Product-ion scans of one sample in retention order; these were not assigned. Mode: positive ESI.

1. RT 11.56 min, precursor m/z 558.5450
Mid-size peaks, 5-25%: [158.9649	218.9193	275.1598	286.9137	342.2959	352.8927	354.9001	370.0672	381.9774	383.3981	421.1109	421.9051	444.3536	463.4066	491.4358	517.2933	519.5630	526.9681	554.8842	555.8434	556.3334	556.5515	556.8264]
Big peaks, >25%: [216.9200	226.9496	555.3467	556.4707	558.5519]

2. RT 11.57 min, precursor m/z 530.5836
Mid-size peaks, 5-25%: [158.9624	191.1068	294.9397	305.1653	447.2229	453.7771	463.3595	464.4137	510.4849	528.4033]
Big peaks, >25%: [189.1644	226.9488	352.3578	362.9240	379.9037	399.3639	447.2565	463.4026	467.9967	497.3113	516.4926	528.5564]

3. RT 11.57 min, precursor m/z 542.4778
Big peaks, >25%: [95.0799	128.0588	143.0874	158.1131	159.0778	162.9406	171.1149	181.0972	184.2112	196.1150	199.1140	200.1121	200.9595	209.0901	247.2414	256.2637	284.2875	294.2801	294.3113	295.2952	336.9388	405.0331	510.8332	511.3010	524.3998	524.5068	539.4142	540.8477]

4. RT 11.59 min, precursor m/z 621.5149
Big peaks, >25%: [135.0023	159.1207	212.0962	216.9249	283.2757	292.0835	311.2935	320.1808	371.1671	405.3220	408.3440	420.3442	420.8896	434.3533	488.3893	491.3752	492.2091	537.3143	545.4159	550.4861	558.4885	584.8777	606.7712	614.5940	618.4277	618.4720	619.4348	619.5014]

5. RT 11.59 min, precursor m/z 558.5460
Big peaks, >25%: [158.9665	216.9220	236.0917	279.1217	284.3013	293.2272	352.9055	356.9389	357.1757	420.8959	464.5130	477.3105	490.7887	493.1278	493.4592	497.0680	500.3516	510.5821	517.5112	535.0062	542.4924	554.5850	555.3303	555.3832	556.3436	556.4813	556.5945	556.8427]

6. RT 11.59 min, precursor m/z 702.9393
Mid-size peaks, 5-25%: [128.9092	207.0813	216.9308	227.0001	271.1744	294.9385	347.2580	354.3855	362.9275	430.9803	431.9200	463.4201	498.9008	566.8910	583.4543	602.5586	632.5261	634.8741	666.0449	670.4838	683.5143	698.9937	699.9857	701.4034]
Big peaks, >25%: [158.9654	226.9520	430.9146	699.4890]

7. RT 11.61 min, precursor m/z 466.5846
Mid-size peaks, 5-25%: [144.9344	184.8842	213.1230	242.2951	260.9224	265.8889	265.9636	271.3184	279.2511	296.3288	349.2665	352.8003	430.9125	463.7804	464.0323	464.3177	464.4653]
Big peaks, >25%: [226.9468	316.0957	356.7205	362.9419	388.3464	421.3765	463.4122	464.4147	464.5164]

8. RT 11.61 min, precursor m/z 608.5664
Big peaks, >25%: [147.0645	158.9610	178.1294	200.9596	203.0693	226.9530	270.9794	282.3106	310.6959	330.1835	404.9193	409.3212	425.1179	474.9395	477.4057	520.5807	573.4522	591.5607	592.5144	605.4306	605.5075	605.5417	605.6144	606.4471	606.5155	606.5468	606.6394	606.8980]

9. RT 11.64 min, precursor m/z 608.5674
Big peaks, >25%: [138.0897	200.9530	243.1817	266.9704	282.3210	290.2905	304.9395	308.2632	320.8857	336.9274	341.2111	366.3904	436.6614	466.7020	469.3743	469.9250	472.9066	543.6833	544.4666	582.4832	585.2958	605.4711	605.6124	606.2363	606.4293	606.5237	606.6174	606.6579]

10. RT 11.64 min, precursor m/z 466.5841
Big peaks, >25%: [153.0553	158.9649	213.1259	226.9499	242.2840	243.2877	248.1401	254.2832	284.8112	350.8038	367.4309	371.2548	385.1963	400.2939	405.2054	411.2758	426.7192	429.0529	463.3125	463.4094	463.4666	463.7794	464.2423	464.3062	464.4134	464.5226]

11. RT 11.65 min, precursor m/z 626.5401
Mid-size peaks, 5-25%: [111.1171	200.9527	212.0960	226.9503	282.3128	311.2896	336.9279	340.3521	341.3679	352.9462	353.9001	357.1414	375.1601	414.3320	424.3674	439.3598	521.5878	544.4909	556.1740	560.4762	623.4562	623.5219	624.4908]
Big peaks, >25%: [556.4711	557.4743	558.4842	559.4915	624.6387]

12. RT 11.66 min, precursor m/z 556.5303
Big peaks, >25%: [138.0524	143.0817	216.9278	230.1798	268.3117	282.3135	294.3458	296.3358	311.2962	329.1758	357.1606	362.9370	384.2132	411.7848	436.3418	455.3175	488.8378	508.5399	509.5484	520.3394	527.3251	536.5858	537.5449	542.4088	553.3938	553.6014	554.3886	554.8779]

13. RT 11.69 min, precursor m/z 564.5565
Mid-size peaks, 5-25%: [122.0930	123.1153	158.9896	159.9695	242.2852	247.1689	294.9436	313.2148	330.8402	363.9334	364.9323	427.1293	431.9076	452.1584	478.5369	522.5573	532.3571	558.4883	561.4072	561.5792	562.4053	562.5647	562.8539]
Big peaks, >25%: [158.9635	226.9505	362.9260	430.9140	562.3541]

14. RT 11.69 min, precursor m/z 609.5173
Big peaks, >25%: [122.0556	197.0771	226.9557	243.9481	269.9527	283.3197	285.1262	294.9254	310.3340	338.3712	341.2050	352.3923	353.2444	402.0544	404.9125	405.9617	457.3859	472.8462	514.9280	520.5820	576.8817	580.5961	606.4700	606.8572	606.9013	607.4282	607.4816	607.5077]

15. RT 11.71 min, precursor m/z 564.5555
Mid-size peaks, 5-25%: [90.9779	219.2161	226.2536	227.9658	266.2812	294.9387	327.8731	329.8648	333.2414	350.8294	363.9380	380.0932	431.9132	465.3886	476.3620	497.8210	498.3672	520.5945	539.8294	561.4146	561.4855	561.6083	562.3606	562.4368]
Big peaks, >25%: [158.9637	226.9512	362.9242	430.9151]

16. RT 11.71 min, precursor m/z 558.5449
Mid-size peaks, 5-25%: [147.1149	150.0840	208.9489	226.9495	256.2252	262.1737	305.1544	350.2632	352.8036	353.1363	357.1559	367.9721	370.1241	375.0709	397.1031	401.1257	412.4421	420.7919	430.9212	434.9204	448.7762	465.4041	467.5227	493.4092	494.2316	556.3304	556.6753]
Big peaks, >25%: [556.4685]

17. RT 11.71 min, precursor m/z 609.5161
Big peaks, >25%: [147.0643	200.9620	226.9564	252.1078	268.2915	282.2678	282.3184	283.3267	312.3389	325.3344	342.2095	342.2365	394.3799	472.9072	509.1969	509.5516	520.5813	547.6052	577.8622	577.8958	606.3818	606.4478	606.6472	607.4156	607.5049	607.6584	607.8875	609.5071]

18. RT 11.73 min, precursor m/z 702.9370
Mid-size peaks, 5-25%: [223.1436	227.9479	263.1243	404.4334	430.2290	431.9202	461.2827	490.4207	499.1331	504.4475	533.4653	566.4962	566.8950	634.8717	682.5662	699.4861	699.5820	699.9887	700.5905	701.3827]
Big peaks, >25%: [158.9641	226.9510	362.9235	430.9129	498.9027	564.4924	565.4897	698.9790]

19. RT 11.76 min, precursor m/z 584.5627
Big peaks, >25%: [128.9567	147.1130	189.1318	226.9538	230.1497	242.9276	255.2332	281.3000	284.3014	312.2800	322.9675	379.9197	390.3373	436.0760	436.6828	449.4353	452.4691	489.1372	544.5242	548.4266	553.8778	554.3649	580.9722	581.3107	582.4024	582.4917	582.6044	582.9037]

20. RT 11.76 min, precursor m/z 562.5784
Mid-size peaks, 5-25%: [109.1004	227.9544	254.2814	267.2830	285.2998	302.3008	310.3091	322.2777	357.1457	357.9057	430.9218	457.2813	466.4008	483.0178	526.5010	542.7844	546.5151	559.4740	559.5074	560.3860	560.4925]
Big peaks, >25%: [158.9648	226.9510	266.2825	284.2938	362.9272	544.5063	545.5134]

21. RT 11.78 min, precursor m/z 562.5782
Mid-size peaks, 5-25%: [122.1047	140.1035	158.9638	225.1845	254.0556	254.2824	256.8892	266.2885	292.9680	294.9356	302.3018	310.3146	330.8428	456.3465	526.5033	542.4887	544.4229	546.5186	559.3785	559.4529	560.4938	560.5267]
Big peaks, >25%: [226.9508	284.2935	362.9265	430.9185	544.5104	545.5112]

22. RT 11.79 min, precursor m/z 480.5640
Mid-size peaks, 5-25%: [44.9129	110.0879	186.1938	205.9180	209.0735	212.2125	267.2671	284.2918	287.1168	298.3019	298.9178	299.8645	313.3292	329.1873	371.1562	376.7623	401.2511	408.7227	413.1353	440.9182	462.5219	474.2906	477.3027	477.4809	477.7636	478.4988]
Big peaks, >25%: [228.2311	256.2652]

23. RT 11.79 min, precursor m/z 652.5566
Mid-size peaks, 5-25%: [158.9578	169.1066	172.1344	264.2667	268.3351	281.1403	282.3149	284.2951	285.3126	308.2851	311.2968	343.0999	352.2635	430.9118	432.9376	438.9692	446.8770	447.9017	520.5856	521.1441	567.2385	586.5030	587.5296	649.4503	650.6254	650.7255]
Big peaks, >25%: [584.5001	585.5034]

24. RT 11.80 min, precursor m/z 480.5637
Mid-size peaks, 5-25%: [182.8455	255.0625	291.1537	340.3604	451.0709	452.4708	477.5298	478.2474	478.4955]
Big peaks, >25%: [89.0783	135.1323	174.9367	175.9488	186.1888	200.1969	228.2304	229.2820	238.2499	253.2513	256.2657	257.2641	259.9187	312.3249	379.3513	413.2009	476.1698	477.4732	478.3301]

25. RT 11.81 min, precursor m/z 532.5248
Mid-size peaks, 5-25%: [119.0853	143.0795	164.1169	174.1402	260.2556	266.2830	269.2262	280.2608	308.2543	318.7879	336.7981	338.3445	352.3614	423.3700	430.2635	453.7880	498.4726	516.4673	529.5456	529.8157	530.3622	530.4732]
Big peaks, >25%: [226.9537	365.1708	444.3841	529.3658	530.3976	530.5245]

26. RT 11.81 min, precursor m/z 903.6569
Mid-size peaks, 5-25%: [158.9648	194.1676	294.9405	362.8665	362.9263	430.9171	443.2535	505.5923	567.2570	568.2590	568.9280	575.2635	575.3100	609.2696	610.2739	625.2872	626.2661	627.2760	634.8726	662.3022	663.2980	702.8630	802.6144	885.5563	901.6014	901.7137]
Big peaks, >25%: [226.9528	770.8629]

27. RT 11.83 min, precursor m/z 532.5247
Mid-size peaks, 5-25%: [105.0673	107.9669	171.1181	174.8235	204.1803	208.0567	227.9521	270.2456	295.9397	397.1134	421.4028	453.8089	471.4099	476.9644	507.8674	522.3630	529.3607	529.5594	530.7869]
Big peaks, >25%: [123.1183	158.9664	226.9505	362.9279	465.3983	466.3976	530.3689	530.5208]

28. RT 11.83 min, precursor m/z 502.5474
Big peaks, >25%: [97.1029	158.9653	184.8878	226.9510	227.9581	228.9747	251.0426	254.3130	301.1757	322.0145	327.1945	327.7706	369.8164	375.7903	376.3343	388.8619	437.1547	439.1441	455.3276	468.8085	475.5142	499.3695	500.3667	500.5084]

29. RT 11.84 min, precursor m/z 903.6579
Mid-size peaks, 5-25%: [158.9633	227.9571	362.9316	532.4634	533.4903	549.2480	566.8896	576.2601	577.2427	606.2508	607.2501	608.2622	609.2738	610.2620	629.2886	661.3051	702.8624	825.5338	838.8576	885.5552	886.5573	901.7444	903.6617]
Big peaks, >25%: [226.9515	430.9116	575.2634	634.8766	770.8572]

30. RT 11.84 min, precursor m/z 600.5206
Mid-size peaks, 5-25%: [114.0904	134.9981	158.9613	160.1620	237.1178	259.1653	265.0148	294.9411	301.2241	311.3289	311.9295	336.0352	342.9789	424.4759	488.9452	493.5316	502.4843	530.2827	531.3417	534.4745	541.4890	565.5441	568.8327	583.5043	598.4561]
Big peaks, >25%: [226.9503	532.4715	533.4747]

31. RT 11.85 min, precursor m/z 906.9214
Mid-size peaks, 5-25%: [158.9627	294.9369	355.9218	363.9204	416.2392	488.2542	498.8926	499.9168	547.2752	548.2787	575.2623	577.2414	609.2725	626.2703	627.2787	702.8626	771.8532	826.5258	885.5587	886.5402	888.5873]
Big peaks, >25%: [226.9520	362.9239	430.9171	634.8782	770.8492	903.5576	904.5644]

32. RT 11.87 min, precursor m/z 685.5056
Big peaks, >25%: [158.9638	176.9371	189.1652	207.0934	226.9503	231.1475	240.9631	294.9922	297.0325	353.8679	405.2632	440.2046	460.3299	461.5516	481.4942	543.4537	551.9424	618.5088	621.3754	625.4708	634.8995	653.9681	660.9218	671.5218	682.5648	682.6271	683.4319	683.9742]

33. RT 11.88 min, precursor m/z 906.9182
Mid-size peaks, 5-25%: [227.9592	291.1636	294.9319	362.9268	430.9155	532.2500	567.2540	575.2608	594.2725	610.2689	627.2661	661.3047	702.8609	703.8603	770.8583	771.9155	825.5322	826.5367	827.5202	838.8592	885.5584	886.5440	903.5621	904.5650]
Big peaks, >25%: [158.9628	226.9506	498.8945	634.8766]

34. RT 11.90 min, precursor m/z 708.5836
Small peaks, <5%: [158.9619	185.8461	187.9242	228.9498	307.2583	380.7423	495.3749	498.2678	640.4411	664.7952	704.4419	706.4764]
Mid-size peaks, 5-25%: [226.9503	371.1671	439.1989	440.2038	496.2716	497.2697	551.3832	552.3284	607.3909	665.4664	673.4753	705.4627]
Big peaks, >25%: [495.2639	551.3251	663.4478	664.4528]

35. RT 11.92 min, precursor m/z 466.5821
Big peaks, >25%: [214.2506	242.2832	243.2831	265.9669	270.3172	349.1479	400.0477	416.4291	450.4525	463.2978	464.2965]

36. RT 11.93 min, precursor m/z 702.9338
Mid-size peaks, 5-25%: [125.0440	158.9641	208.1450	250.1568	294.9346	390.2272	430.9597	434.3451	439.2021	465.3839	489.1592	495.3572	537.2222	572.4996	607.3842	669.9790	685.4324	698.9879	699.5038]
Big peaks, >25%: [226.9500	362.9286	430.9115	495.2641	498.9015	551.3216	663.4526	700.5784	701.4033]

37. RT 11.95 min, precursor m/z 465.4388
Mid-size peaks, 5-25%: [212.2392	241.2723	256.3194	361.3408	382.7344	399.0074	405.9449	426.9354	452.6530]
Big peaks, >25%: [159.9658	192.7978	214.2510	226.9624	242.2854	243.2823	247.3022	270.3146	283.3204	311.1292	409.9516	424.2878	431.0854	456.4199	461.7788	462.7884	463.2894	463.7777]

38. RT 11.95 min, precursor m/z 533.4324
Small peaks, <5%: [90.9719	133.1023	178.1622	208.8785	212.8396	234.9538	252.2549	323.3051	364.3539	376.4042	395.1615	444.3725	463.4650	465.4786	466.4640	466.6820	467.3976	468.3959	507.4241	530.5364	531.5146	531.6816]
Mid-size peaks, 5-25%: [226.9509	262.2566	487.3717	516.4814]
Big peaks, >25%: [465.3908	466.3950]

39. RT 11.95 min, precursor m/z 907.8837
Mid-size peaks, 5-25%: [109.9818	158.9642	226.9496	241.1809	243.1210	244.1052	244.1657	245.0950	249.1141	249.1832	251.1249	294.9375	430.9189	460.2110	467.3996	469.3507	492.2422	548.2006	549.2095	566.8876	634.8838	684.1520	702.8670	770.8434	903.5756	904.5712]
Big peaks, >25%: [465.3909	466.3941]

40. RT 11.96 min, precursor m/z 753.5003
Mid-size peaks, 5-25%: [158.9583	199.2494	226.9518	243.9407	244.9455	312.9286	317.1666	325.7352	439.1996	441.2076	482.3816	551.3404	563.4033	594.4371	687.4336	693.3290	703.4688	709.3816	709.4510	710.3721	711.3793	712.3705	712.4751	749.7545	751.4017	751.6254]
Big peaks, >25%: [685.4360	686.4371]

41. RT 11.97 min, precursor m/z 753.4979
Mid-size peaks, 5-25%: [94.0644	107.9732	159.9633	226.9506	275.0162	277.7518	315.0724	362.9236	369.7480	447.1456	497.3809	508.0250	558.1874	558.8693	669.0142	686.5848	687.4400	689.4344	709.3856	710.3817	711.3821	712.3782	719.9835	750.5590	751.4563	751.5063]
Big peaks, >25%: [685.4343	686.4407]

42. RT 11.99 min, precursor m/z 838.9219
Mid-size peaks, 5-25%: [99.0260	159.0043	162.1534	175.1664	176.1705	180.2188	295.0119	316.9484	320.9430	442.3464	503.9475	510.4548	512.5024	568.0197	634.6608	636.0388	685.6804	702.7569	705.0490	835.7882]
Big peaks, >25%: [173.1179	227.0053	363.0128	431.0169	499.0209	567.0224	635.0240	703.0341]

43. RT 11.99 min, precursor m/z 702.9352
Mid-size peaks, 5-25%: [91.0012	263.1963	295.0120	379.3919	430.7342	499.0219	565.4597	607.5358	612.6783	635.6742	670.1371	682.7373	685.6115	699.7848	700.5272]
Big peaks, >25%: [159.0046	227.0057	363.0156	431.0161	439.3144	495.3850	551.4590	567.0242	634.6703	654.7009	663.6096	699.1614	700.7503]

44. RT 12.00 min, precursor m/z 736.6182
Mid-size peaks, 5-25%: [146.1511	158.9662	159.0026	173.1200	191.9744	229.0237	232.9493	260.1832	295.0094	297.2722	331.2560	343.3341	344.8549	363.0109	424.4631	432.0107	464.9179	465.5017	493.0270	499.0236	504.9353	531.3823	568.0368	600.5237	610.6506	663.5980]
Big peaks, >25%: [227.0033	431.0193]

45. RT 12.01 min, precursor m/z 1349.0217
Mid-size peaks, 5-25%: [227.0025	337.2589	363.0055	425.4846	431.0185	495.1723	505.5839	567.0245	567.5796	569.0407	605.4639	606.0419	606.1497	615.3361	622.1074	628.0328	635.0238	655.0318	727.1306	759.4744	819.6172	879.0400	893.5158	941.5676	948.9399	1065.9869]
Big peaks, >25%: [685.5979	686.5969]

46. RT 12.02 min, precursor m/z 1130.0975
Small peaks, <5%: [323.7098	351.4058	364.0997	399.3011	431.1175	435.3095	459.0564	465.5693	465.7239	470.1409	474.6569	499.1312	567.1550	611.1892	788.9325	861.0731	911.7291	995.2563]
Mid-size peaks, 5-25%: [227.0606	243.0383	363.0980	468.7657	469.7699	685.7610	686.7615	873.3220]
Big peaks, >25%: [466.7559	467.7625]

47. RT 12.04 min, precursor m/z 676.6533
Mid-size peaks, 5-25%: [125.1040	201.0472	297.2258	321.0296	336.4109	402.1334	405.1144	431.1226	440.4370	490.6647	504.6657	588.7822	598.9891	607.6761	642.2711	644.9067	673.8798]
Big peaks, >25%: [235.2391	363.0977	439.4135	495.5018	532.7225	551.5894	574.7471	610.8078	663.7741	664.7732	674.8939]

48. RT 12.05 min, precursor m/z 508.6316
Big peaks, >25%: [135.1273	224.2271	263.2554	294.3097	307.9505	309.1741	371.3360	376.9272	389.3576	440.3563	458.4593	466.7206	490.0409	493.7827	494.7202	505.6616	505.7684	506.0527	506.7604	506.8046]

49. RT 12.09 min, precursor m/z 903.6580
Mid-size peaks, 5-25%: [159.0021	363.0111	431.0273	488.3367	493.3712	499.0283	547.3979	548.4088	575.4028	593.4189	635.4439	636.4412	703.0364	703.5155	771.0437	885.7639	887.7693]
Big peaks, >25%: [227.0061	460.3352	492.3696	505.3456	519.3639	520.3726	521.3727	606.4301	607.4368	635.0305	886.7700]

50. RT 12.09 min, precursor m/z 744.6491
Mid-size peaks, 5-25%: [151.1120	238.2022	262.2426	266.2425	306.3245	322.3143	378.3907	379.3896	393.4100	420.4410	434.4632	476.5193	490.5358	491.5493	518.6813	532.5978	562.6147	574.6082	576.6335	658.7361	659.7341	678.7506	679.7503	685.5971	698.7362	699.7322]
Big peaks, >25%: [676.7458	677.7515]

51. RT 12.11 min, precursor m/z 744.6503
Small peaks, <5%: [124.0656	354.3522	359.3103	462.5074	479.5272	588.6361	642.6561	699.7344	709.5370]
Mid-size peaks, 5-25%: [168.1021	226.9982	307.3286	378.3894	379.3889	448.4798	476.5144	490.5400	491.5291	532.5911	550.6091	562.6108	575.6245	658.7289	659.7347	678.7563	698.7281]
Big peaks, >25%: [676.7433	677.7487]

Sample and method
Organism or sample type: Cyanobacteria
Instrument: maXis
Preparation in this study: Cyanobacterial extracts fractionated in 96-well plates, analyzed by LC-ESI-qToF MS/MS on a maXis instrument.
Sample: method: LC-ESI-qToF MS/MS, maXis
Title: Cyanobacteria
